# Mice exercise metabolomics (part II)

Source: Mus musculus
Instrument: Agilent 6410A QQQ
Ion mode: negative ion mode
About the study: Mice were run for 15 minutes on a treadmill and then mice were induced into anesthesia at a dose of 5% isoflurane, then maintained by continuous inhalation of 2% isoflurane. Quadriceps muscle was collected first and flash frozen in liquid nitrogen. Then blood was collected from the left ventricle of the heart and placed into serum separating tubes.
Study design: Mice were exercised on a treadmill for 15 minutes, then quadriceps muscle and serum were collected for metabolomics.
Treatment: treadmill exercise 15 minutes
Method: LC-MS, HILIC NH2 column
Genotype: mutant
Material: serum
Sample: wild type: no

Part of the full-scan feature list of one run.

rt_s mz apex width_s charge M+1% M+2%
1566 312.915 4.5e3 4 - - -
1571 172.963 2.1e4 8 - - -
1571 154.952 1.2e4 8 - - -
1572 312.912 4.6e3 34 - - -
1574 232.930 2.0e4 19 - - -
1580 288.913 5.3e3 26 - - -
1581 258.931 7.5e3 9 - - -
1584 175.046 1.1e4 19 - - -
1593 247.044 5.2e3 26 - - -
1595 312.918 4.7e3 23 - - -
1597 258.925 8.4e3 30 - - -
1603 210.936 7.5e3 37 - - -
1603 288.914 5.5e3 6 - - -
1604 172.964 2.6e4 66 - - -
1604 175.049 1.3e4 9 - - -
1605 154.952 1.4e4 35 - - -
1608 232.931 2.0e4 61 - - -
1608 136.942 4.0e3 52 - - -
1612 286.917 1.2e4 52 1 19 -
1618 175.052 1.7e4 17 - - -
1618 258.930 5.1e3 5 - - -
1621 255.240 8.0e3 17 1 18 -
1621 265.155 6.1e3 9 - - -
1623 208.943 1.8e4 30 - - -
1624 248.980 2.3e4 17 - - -
1625 248.985 2.2e4 13 - - -
1625 154.959 9.4e3 16 - - -
1626 207.078 1.1e4 23 - - -
1629 175.050 1.6e4 12 - - -
1633 288.918 6.4e3 32 - - -
1635 175.055 1.7e4 13 - - -
1639 286.917 1.2e4 17 1 22 -
1644 232.934 1.9e4 9 - - -
1644 208.943 1.8e4 9 - - -
1644 210.940 7.2e3 9 - - -
1648 175.052 1.7e4 9 - - -
1648 172.966 1.4e4 9 - - -
1648 207.078 1.1e4 9 - - -
1653 208.940 1.6e4 13 - - -
1658 248.978 4.2e3 13 - - -
1664 255.244 4.9e3 11 1 22 -
1667 286.922 9.8e3 6 - - -
1668 172.969 1.1e4 6 - - -
1668 154.957 6.4e3 6 - - -
1670 208.945 1.5e4 6 1 14 -
1670 247.052 7.8e3 6 - - -
1674 288.913 5.1e3 7 - - -
1675 232.930 1.6e4 31 1 16 -
1677 172.965 1.0e4 10 - - -
1677 288.917 4.4e3 10 - - -
1681 208.942 1.5e4 10 - - -
1684 286.917 1.0e4 33 - - -
1684 210.939 6.5e3 31 - - -
1688 208.938 1.5e4 24 - - -
1689 288.913 4.6e3 26 - - -
1691 255.239 5.5e3 35 - - -
1696 208.942 1.3e4 14 - - -
1701 247.046 8.8e3 33 1 12 41
1706 980.017 7.1e4 305 1 22 5
1707 955.973 3.7e4 49 1 20 -
1707 805.985 2.9e4 3 - - -
1710 247.052 8.4e3 7 - - -
1715 978.979 1.5e4 3 - - -
1715 996.012 1.5e4 3 1 22 -
1715 805.986 1.3e4 3 - - -
1715 119.036 8.5e3 6 - - -
1718 288.914 4.1e3 19 - - -
1719 208.940 1.3e4 48 - - -
1723 154.952 5.0e3 13 - - -
1725 255.239 5.8e3 16 1 18 -
1726 286.917 8.4e3 32 - - -
1727 175.049 1.9e4 16 - - -
1740 232.929 1.2e4 31 1 18 -
1740 248.978 4.6e3 35 - - -
1755 175.048 2.0e4 70 - - -
1757 286.915 7.3e3 161 - - -
1766 154.951 4.1e3 35 - - -
1801 255.238 6.0e3 65 - - -
1803 154.951 3.9e3 112 - - -
1807 232.928 1.0e4 111 - - -
1828 210.936 5.6e3 137 - - -
1834 255.236 7.2e3 80 - - -
1859 175.047 2.0e4 105 - - -
1886 207.073 1.3e4 148 - - -
1890 247.046 1.1e4 10 1 16 44
1894 232.927 8.3e3 10 - - -
1894 172.960 6.2e3 19 - - -
1896 247.045 1.1e4 197 - - -
1896 255.236 7.0e3 24 - - -
1896 249.038 5.5e3 19 - - -
1901 248.976 6.3e3 149 - - -
1902 207.072 1.4e4 24 - - -
1913 255.239 6.4e3 7 - - -
1914 232.930 8.9e3 7 - - -
1914 248.978 6.0e3 7 - - -
1914 286.917 5.9e3 7 - - -
1915 175.048 1.8e4 7 - - -
1918 208.940 9.9e3 6 - - -
1922 255.235 6.6e3 10 - - -
1925 249.038 5.1e3 6 - - -
1931 207.072 1.4e4 176 - - -
1934 210.934 5.1e3 91 1 17 -
1936 232.927 8.9e3 34 - - -
1944 172.963 6.3e3 13 - - -
1946 175.044 1.9e4 17 - - -
1948 232.927 8.3e3 152 - - -
1948 248.978 5.9e3 15 - - -
1954 208.937 1.1e4 176 - - -
1964 175.046 2.0e4 176 - - -
1968 172.961 6.1e3 179 - - -
1999 248.975 7.0e3 176 - - -
2038 210.934 4.6e3 81 - - -
2041 255.236 7.0e3 172 1 19 -
2049 249.040 5.8e3 154 - - -
2074 247.044 1.4e4 184 - - -
2080 966.001 4.3e3 257 - - -
2091 249.039 6.1e3 30 1 14 -
2095 980.017 5.2e4 383 1 22 5
2095 955.973 2.9e4 304 - - -
